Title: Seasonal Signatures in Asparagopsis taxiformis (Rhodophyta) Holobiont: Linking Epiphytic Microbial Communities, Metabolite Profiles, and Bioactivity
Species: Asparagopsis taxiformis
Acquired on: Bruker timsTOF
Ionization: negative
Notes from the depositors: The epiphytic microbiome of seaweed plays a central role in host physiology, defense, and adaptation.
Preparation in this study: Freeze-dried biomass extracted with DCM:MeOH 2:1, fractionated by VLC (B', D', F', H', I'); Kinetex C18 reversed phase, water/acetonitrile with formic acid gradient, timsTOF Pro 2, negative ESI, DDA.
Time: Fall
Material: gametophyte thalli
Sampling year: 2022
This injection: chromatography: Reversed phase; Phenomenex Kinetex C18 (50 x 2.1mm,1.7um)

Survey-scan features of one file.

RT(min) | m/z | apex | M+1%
5.67 | 500.7250 | 3.0e3 | -
5.67 | 548.6343 | 2.9e3 | -
5.67 | 656.5024 | 2.3e3 | -
5.67 | 654.5057 | 2.2e3 | -
5.67 | 658.5003 | 2.1e3 | -
5.67 | 395.2448 | 2.1e3 | -
5.67 | 614.6986 | 1.7e3 | -
5.67 | 242.8305 | 1.7e3 | -
5.67 | 452.7394 | 1.6e3 | -
5.67 | 161.1003 | 1.5e3 | -
5.67 | 390.7664 | 1.4e3 | -
5.70 | 239.1295 | 7.7e3 | -
5.70 | 195.1395 | 5.8e3 | -
5.70 | 642.5936 | 4.1e3 | -
5.70 | 418.7150 | 3.9e3 | -
5.70 | 492.6332 | 3.7e3 | -
5.70 | 520.5893 | 3.0e3 | -
5.70 | 644.5903 | 3.0e3 | -
5.70 | 312.8237 | 2.8e3 | -
5.70 | 560.6853 | 2.7e3 | -
5.70 | 522.5885 | 2.6e3 | -
5.70 | 698.4992 | 2.4e3 | -
5.70 | 454.7382 | 2.2e3 | -
5.70 | 464.7219 | 2.1e3 | -
5.70 | 696.5022 | 2.1e3 | -
5.70 | 352.8497 | 2.0e3 | -
5.70 | 634.6456 | 2.0e3 | -
5.70 | 378.7301 | 1.7e3 | -
5.70 | 512.6508 | 1.6e3 | -
5.70 | 466.7195 | 1.6e3 | -
5.70 | 574.5802 | 1.4e3 | -
5.70 | 504.6372 | 1.4e3 | -
5.73 | 530.5740 | 7.9e3 | -
5.73 | 528.5765 | 4.7e3 | -
5.73 | 534.5703 | 4.1e3 | -
5.73 | 252.7524 | 3.3e3 | -
5.73 | 590.6628 | 2.7e3 | -
5.73 | 458.7546 | 2.5e3 | -
5.73 | 632.6465 | 2.4e3 | -
5.73 | 558.6889 | 2.2e3 | -
5.73 | 460.7544 | 2.2e3 | -
5.73 | 630.6494 | 2.0e3 | -
5.73 | 402.7069 | 1.9e3 | -
5.73 | 558.6590 | 1.8e3 | -
5.73 | 562.6845 | 1.6e3 | -
5.73 | 564.6799 | 1.4e3 | -
5.77 | 458.6568 | 7.5e3 | -
5.77 | 588.5980 | 4.9e3 | -
5.77 | 586.6001 | 4.3e3 | -
5.77 | 406.7423 | 4.2e3 | -
5.77 | 404.7449 | 4.1e3 | -
5.77 | 298.9202 | 3.6e3 | -
5.77 | 402.7473 | 2.7e3 | -
5.77 | 330.7443 | 1.7e3 | -
5.77 | 222.9158 | 1.4e3 | -
5.77 | 456.7576 | 1.4e3 | -
5.79 | 460.6560 | 6.7e3 | -
5.79 | 674.6333 | 6.1e3 | -
5.79 | 680.6273 | 5.6e3 | -
5.79 | 528.6791 | 3.5e3 | -
5.79 | 638.5835 | 3.2e3 | -
5.79 | 456.6584 | 3.1e3 | -
5.79 | 530.6762 | 2.9e3 | -
5.79 | 524.6335 | 2.6e3 | -
5.79 | 380.7458 | 2.5e3 | -
5.79 | 636.5879 | 2.4e3 | -
5.79 | 422.7114 | 2.2e3 | -
5.79 | 424.7081 | 2.1e3 | -
5.79 | 532.7750 | 2.0e3 | -
5.79 | 378.7474 | 1.9e3 | -
5.81 | 390.7473 | 7.1e3 | -
5.81 | 388.7491 | 6.8e3 | -
5.81 | 383.8391 | 4.9e3 | -
5.81 | 576.6145 | 3.2e3 | -
5.81 | 392.7455 | 2.4e3 | -
5.81 | 386.7511 | 2.3e3 | -
5.81 | 172.9432 | 2.2e3 | -
5.81 | 574.6175 | 1.8e3 | -
5.81 | 630.5919 | 1.5e3 | -
5.81 | 572.6469 | 1.4e3 | -
5.81 | 616.6775 | 1.3e3 | -
5.83 | 626.6966 | 4.7e3 | -
5.83 | 626.5804 | 3.8e3 | -
5.83 | 624.4983 | 3.0e3 | -
5.83 | 622.5012 | 2.7e3 | -
5.83 | 626.4959 | 2.5e3 | -
5.83 | 514.9399 | 2.3e3 | -
5.83 | 397.8193 | 1.6e3 | -
5.83 | 220.8306 | 1.4e3 | -
5.83 | 632.6907 | 1.2e3 | -
5.85 | 564.7333 | 6.7e3 | -
5.85 | 628.6953 | 5.9e3 | -
5.85 | 568.7293 | 4.8e3 | -
5.85 | 446.8603 | 4.2e3 | -
5.85 | 630.6927 | 3.7e3 | -
5.85 | 672.6367 | 2.1e3 | -
5.85 | 610.7026 | 1.9e3 | -
5.85 | 556.7096 | 1.7e3 | -
5.85 | 670.6383 | 1.6e3 | -
5.85 | 550.5872 | 1.5e3 | -
5.85 | 596.6727 | 1.5e3 | -
5.85 | 554.7119 | 1.1e3 | -
5.87 | 472.6541 | 5.2e3 | -
5.87 | 548.5897 | 5.0e3 | -
5.87 | 622.6036 | 4.4e3 | -
5.87 | 494.6916 | 4.2e3 | -
5.87 | 620.6050 | 3.5e3 | -
5.87 | 380.8438 | 3.0e3 | -
5.87 | 612.7019 | 2.5e3 | -
5.87 | 586.5713 | 2.5e3 | -
5.87 | 596.5763 | 2.0e3 | -
5.87 | 594.6502 | 1.8e3 | -
5.87 | 614.7008 | 1.7e3 | -
5.87 | 472.6946 | 1.6e3 | -
5.89 | 546.5910 | 8.3e3 | -
5.89 | 450.6524 | 7.1e3 | -
5.89 | 496.6888 | 6.9e3 | -
5.89 | 594.5778 | 4.2e3 | -
5.89 | 294.9042 | 2.1e3 | -
5.89 | 470.6959 | 2.1e3 | -
5.89 | 702.5291 | 2.1e3 | -
5.89 | 704.5273 | 1.9e3 | -
5.89 | 700.5301 | 1.7e3 | -
5.89 | 628.6133 | 1.5e3 | -
5.89 | 378.7073 | 1.2e3 | -
5.91 | 592.5798 | 5.0e3 | -
5.91 | 384.0321 | 4.2e3 | -
5.91 | 316.8054 | 4.1e3 | -
5.91 | 590.5796 | 3.5e3 | -
5.91 | 418.7607 | 3.4e3 | -
5.91 | 318.8030 | 2.9e3 | -
5.91 | 596.7048 | 2.3e3 | -
5.91 | 598.7012 | 1.7e3 | -
5.91 | 440.7443 | 1.7e3 | -
5.91 | 509.6537 | 1.5e3 | -
5.91 | 534.6694 | 1.4e3 | -
5.91 | 671.0142 | 1.3e3 | -
5.94 | 512.6495 | 7.4e3 | -
5.94 | 666.5075 | 7.0e3 | -
5.94 | 674.4995 | 6.0e3 | -
5.94 | 342.8480 | 5.8e3 | -
5.94 | 376.7094 | 4.6e3 | -
5.94 | 504.6793 | 3.9e3 | -
5.94 | 420.7582 | 3.4e3 | -
5.94 | 322.7583 | 2.3e3 | -
5.94 | 586.5827 | 2.2e3 | -
5.94 | 314.8086 | 1.9e3 | -
5.94 | 320.7593 | 1.8e3 | -
5.94 | 334.8971 | 1.8e3 | -
5.94 | 624.5528 | 1.2e3 | -
5.96 | 290.9530 | 7.6e3 | -
5.96 | 397.2601 | 4.1e3 | -
5.96 | 640.5956 | 3.5e3 | -
5.96 | 638.5976 | 3.2e3 | -
5.96 | 548.6720 | 2.4e3 | -
5.96 | 506.6733 | 2.3e3 | -
5.96 | 546.6730 | 2.3e3 | -
5.96 | 478.7397 | 1.7e3 | -
5.96 | 162.9201 | 1.2e3 | -
5.96 | 100.9859 | 1.1e3 | -
5.99 | 456.6940 | 7.2e3 | -
5.99 | 438.6829 | 6.0e3 | -
5.99 | 538.6188 | 5.8e3 | -
5.99 | 646.6025 | 5.7e3 | -
5.99 | 554.6770 | 5.6e3 | -
5.99 | 536.6208 | 5.5e3 | -
5.99 | 550.6810 | 5.3e3 | -
5.99 | 454.6966 | 5.1e3 | -
5.99 | 652.5980 | 5.1e3 | -
5.99 | 472.7530 | 4.7e3 | -
5.99 | 470.7547 | 4.4e3 | -
5.99 | 540.6172 | 3.2e3 | -
5.99 | 534.6227 | 3.1e3 | -
5.99 | 580.5940 | 2.9e3 | -
5.99 | 578.5961 | 2.6e3 | -
5.99 | 556.6751 | 2.6e3 | -
5.99 | 303.8449 | 2.4e3 | -
5.99 | 572.6719 | 2.2e3 | -
5.99 | 672.6252 | 1.8e3 | -
5.99 | 608.5716 | 1.7e3 | -
5.99 | 694.5875 | 1.7e3 | -
5.99 | 576.5972 | 1.7e3 | -
5.99 | 528.6785 | 1.6e3 | -
6.02 | 584.6697 | 6.4e3 | -
6.02 | 580.6742 | 6.3e3 | -
6.02 | 472.7086 | 5.8e3 | -
6.02 | 470.7108 | 4.9e3 | -
6.02 | 666.5768 | 3.8e3 | -
6.02 | 668.5754 | 3.5e3 | -
6.02 | 372.7720 | 3.4e3 | -
6.02 | 664.5793 | 3.4e3 | -
6.02 | 370.7742 | 3.3e3 | -
6.02 | 414.7650 | 3.2e3 | -
6.02 | 416.7630 | 3.1e3 | -
6.02 | 372.7131 | 2.8e3 | -
6.02 | 474.7053 | 2.5e3 | -
6.02 | 582.5936 | 2.4e3 | -
6.02 | 539.1519 | 2.3e3 | -
6.02 | 578.6762 | 2.1e3 | -
6.02 | 578.5604 | 2.1e3 | -
6.02 | 474.7495 | 1.8e3 | -
6.02 | 570.6464 | 1.8e3 | -
6.02 | 606.5743 | 1.6e3 | -
6.02 | 602.6596 | 1.6e3 | -
6.02 | 606.6535 | 1.3e3 | -
6.02 | 600.6643 | 1.2e3 | -
6.04 | 616.5935 | 7.5e3 | -
6.04 | 618.5916 | 6.8e3 | -
6.04 | 614.5955 | 6.6e3 | -
6.04 | 171.1390 | 6.3e3 | -
6.04 | 202.9176 | 6.0e3 | -
6.04 | 200.9196 | 5.6e3 | -
6.04 | 620.5899 | 3.9e3 | -
6.04 | 255.1606 | 2.1e3 | -
6.04 | 690.4953 | 1.8e3 | -
6.04 | 592.6530 | 1.4e3 | -
6.07 | 512.6621 | 8.0e3 | -
6.07 | 520.6552 | 6.1e3 | -
6.07 | 374.7115 | 6.1e3 | -
6.07 | 476.8707 | 5.8e3 | -
6.07 | 800.5297 | 5.0e3 | -
6.07 | 806.5248 | 4.4e3 | -
6.07 | 612.5978 | 3.1e3 | -
6.07 | 614.7153 | 1.8e3 | -
6.07 | 610.6217 | 1.7e3 | -
6.07 | 592.6752 | 1.6e3 | -
6.10 | 405.1670 | 8.3e3 | -
6.10 | 752.4106 | 7.8e3 | -
6.10 | 746.4162 | 7.7e3 | -
6.10 | 373.1408 | 7.2e3 | -
6.10 | 103.0039 | 6.3e3 | -
6.10 | 420.7165 | 4.6e3 | -
6.10 | 218.9317 | 4.5e3 | -
6.10 | 361.2420 | 3.9e3 | -
6.10 | 510.6670 | 3.4e3 | -
6.10 | 490.7586 | 2.8e3 | -
6.10 | 693.6408 | 2.8e3 | -
6.10 | 508.6697 | 2.7e3 | -
6.10 | 488.7605 | 2.6e3 | -
6.10 | 126.0323 | 2.5e3 | -
6.10 | 428.7424 | 1.9e3 | -
6.10 | 496.6724 | 1.7e3 | -
6.10 | 542.6420 | 1.5e3 | -
6.10 | 204.9139 | 1.4e3 | -
6.13 | 346.1625 | 5.7e3 | -
6.13 | 712.5163 | 3.4e3 | -
6.13 | 714.5146 | 2.9e3 | -
6.13 | 695.6392 | 2.6e3 | -
6.13 | 636.6009 | 2.0e3 | -
6.13 | 634.6012 | 2.0e3 | -
6.13 | 614.7153 | 1.8e3 | -
6.13 | 564.6435 | 1.8e3 | -
6.13 | 722.4993 | 1.7e3 | -
6.13 | 562.6458 | 1.5e3 | -
6.13 | 476.7446 | 1.5e3 | -
6.13 | 716.5163 | 1.4e3 | -
6.15 | 194.0828 | 4.9e3 | -
6.15 | 410.6701 | 4.9e3 | -
6.15 | 577.5927 | 3.2e3 | -
6.15 | 724.5129 | 2.8e3 | -
6.15 | 575.5959 | 2.7e3 | -
6.15 | 710.5176 | 2.7e3 | -
6.15 | 722.5138 | 2.4e3 | -
6.15 | 732.9399 | 2.3e3 | -
6.15 | 720.4986 | 1.9e3 | -
6.18 | 616.4937 | 6.4e3 | -
6.18 | 622.4946 | 6.2e3 | -
6.18 | 412.6681 | 6.0e3 | -
6.18 | 208.9280 | 5.7e3 | -
6.18 | 568.6741 | 5.6e3 | -
6.18 | 206.9303 | 5.3e3 | -
6.18 | 566.6753 | 4.3e3 | -
6.18 | 698.5000 | 4.1e3 | -
6.18 | 570.6730 | 4.0e3 | -
6.18 | 414.6657 | 3.9e3 | -
6.18 | 524.6684 | 2.9e3 | -
6.18 | 367.2492 | 2.9e3 | -
6.18 | 400.7496 | 2.7e3 | -
6.18 | 622.5865 | 2.5e3 | -
6.18 | 670.6254 | 2.3e3 | -
6.18 | 596.6477 | 2.2e3 | -
6.18 | 696.5873 | 1.9e3 | -
6.18 | 598.6450 | 1.7e3 | -
6.18 | 718.5018 | 1.7e3 | -
6.18 | 564.6800 | 1.4e3 | -
6.21 | 250.8354 | 8.2e3 | -
6.21 | 410.7732 | 7.8e3 | -
6.21 | 412.7708 | 7.4e3 | -
6.21 | 440.7662 | 7.3e3 | -
6.21 | 438.7688 | 6.9e3 | -
6.21 | 558.6087 | 6.6e3 | -
6.21 | 600.6014 | 6.5e3 | -
6.21 | 604.5959 | 6.0e3 | -
6.21 | 552.6163 | 5.7e3 | -
6.21 | 357.2036 | 5.5e3 | -
6.21 | 524.6872 | 5.0e3 | -
6.21 | 378.7475 | 5.0e3 | -
6.21 | 696.5013 | 4.7e3 | -
6.21 | 380.7449 | 4.5e3 | -
6.21 | 506.6605 | 4.5e3 | -
6.21 | 516.6956 | 4.4e3 | -
6.21 | 548.6477 | 4.4e3 | -
6.21 | 508.6594 | 4.3e3 | -
6.21 | 364.7323 | 4.2e3 | -
6.21 | 478.6824 | 4.1e3 | -
6.21 | 470.6918 | 4.1e3 | -
6.21 | 576.4989 | 4.0e3 | -
6.21 | 568.5072 | 4.0e3 | -
6.21 | 366.7294 | 3.9e3 | -
6.21 | 141.0172 | 3.8e3 | -
6.21 | 694.5054 | 3.6e3 | -
6.21 | 376.7680 | 3.6e3 | -
6.21 | 374.7697 | 3.3e3 | -
6.21 | 596.6701 | 2.8e3 | -
6.21 | 700.4993 | 2.7e3 | -
6.21 | 654.5099 | 2.6e3 | -
6.21 | 598.6669 | 2.4e3 | -
6.21 | 652.6162 | 2.0e3 | -
6.21 | 510.6598 | 1.9e3 | -
6.21 | 313.1588 | 1.8e3 | -
6.21 | 327.9477 | 1.6e3 | -
6.21 | 136.9245 | 1.4e3 | -
6.21 | 262.8217 | 1.3e3 | -
6.25 | 556.6578 | 8.3e3 | -
6.25 | 206.1554 | 4.4e3 | -
6.25 | 259.1920 | 3.8e3 | -
6.25 | 598.6053 | 3.7e3 | -
6.25 | 318.7430 | 2.5e3 | -
6.25 | 558.6537 | 2.3e3 | -
6.25 | 114.9344 | 2.0e3 | -
6.25 | 596.5832 | 1.3e3 | -
6.28 | 632.5878 | 7.6e3 | -
6.28 | 646.5541 | 7.5e3 | -
6.28 | 640.5597 | 7.4e3 | -
6.28 | 634.5861 | 5.8e3 | -
6.28 | 292.1921 | 5.4e3 | -
6.28 | 244.8282 | 5.4e3 | -
6.28 | 179.1077 | 4.9e3 | -
6.28 | 352.2130 | 3.8e3 | -
6.28 | 598.5829 | 3.3e3 | -
6.28 | 386.9280 | 3.0e3 | -
6.28 | 242.8303 | 2.8e3 | -
6.28 | 246.8260 | 2.5e3 | -
6.28 | 560.6326 | 2.2e3 | -
6.28 | 562.6335 | 2.1e3 | -
6.28 | 596.6085 | 2.1e3 | -
6.28 | 277.1455 | 2.1e3 | -
6.28 | 504.6624 | 1.6e3 | -
6.28 | 666.6280 | 1.5e3 | -
6.28 | 241.2174 | 1.2e3 | -
6.30 | 752.5428 | 3.3e3 | -
6.30 | 632.7420 | 3.3e3 | -
6.30 | 760.5346 | 3.1e3 | -
6.30 | 630.7443 | 2.7e3 | -
6.30 | 634.7392 | 2.2e3 | -
6.32 | 624.4978 | 5.0e3 | -
6.32 | 626.4968 | 3.8e3 | -
6.32 | 462.8915 | 2.6e3 | -
6.32 | 225.1502 | 2.5e3 | -
6.32 | 644.5986 | 1.7e3 | -
6.32 | 538.6652 | 1.6e3 | -
6.32 | 628.4944 | 1.4e3 | -
6.32 | 560.5821 | 1.2e3 | -
6.35 | 620.5610 | 7.7e3 | -
6.35 | 636.6197 | 4.5e3 | -
6.35 | 634.6208 | 4.3e3 | -
6.35 | 618.5642 | 3.5e3 | -
6.35 | 644.6496 | 3.2e3 | -
6.35 | 239.0602 | 3.1e3 | -
6.35 | 254.9165 | 2.7e3 | -
6.35 | 642.6564 | 2.3e3 | -
6.35 | 632.6225 | 2.1e3 | -
6.35 | 494.6736 | 2.0e3 | -
6.35 | 594.6099 | 1.9e3 | -
6.35 | 642.5992 | 1.8e3 | -
6.35 | 312.9147 | 1.5e3 | -
6.35 | 204.9135 | 1.4e3 | -
6.35 | 224.8763 | 1.3e3 | -
6.36 | 622.5590 | 7.7e3 | -
6.36 | 223.0287 | 6.7e3 | -
6.36 | 624.5568 | 5.1e3 | -
6.36 | 668.5914 | 4.3e3 | -
6.36 | 666.5932 | 4.2e3 | -
6.36 | 668.6279 | 2.4e3 | -
6.36 | 664.5965 | 2.4e3 | -
6.36 | 646.6508 | 2.3e3 | -
6.36 | 540.6357 | 2.3e3 | -
6.36 | 670.5895 | 2.2e3 | -
6.36 | 542.6336 | 1.8e3 | -
6.36 | 379.2499 | 1.5e3 | -
6.36 | 502.6372 | 1.4e3 | -
6.36 | 492.6753 | 1.4e3 | -
6.38 | 308.8412 | 6.2e3 | -
6.38 | 496.6259 | 3.4e3 | -
6.38 | 232.0442 | 3.3e3 | -
6.38 | 578.5499 | 3.0e3 | -
6.38 | 498.6243 | 2.8e3 | -
6.38 | 580.5479 | 2.4e3 | -
6.38 | 576.5526 | 2.4e3 | -
6.38 | 772.4135 | 2.2e3 | -
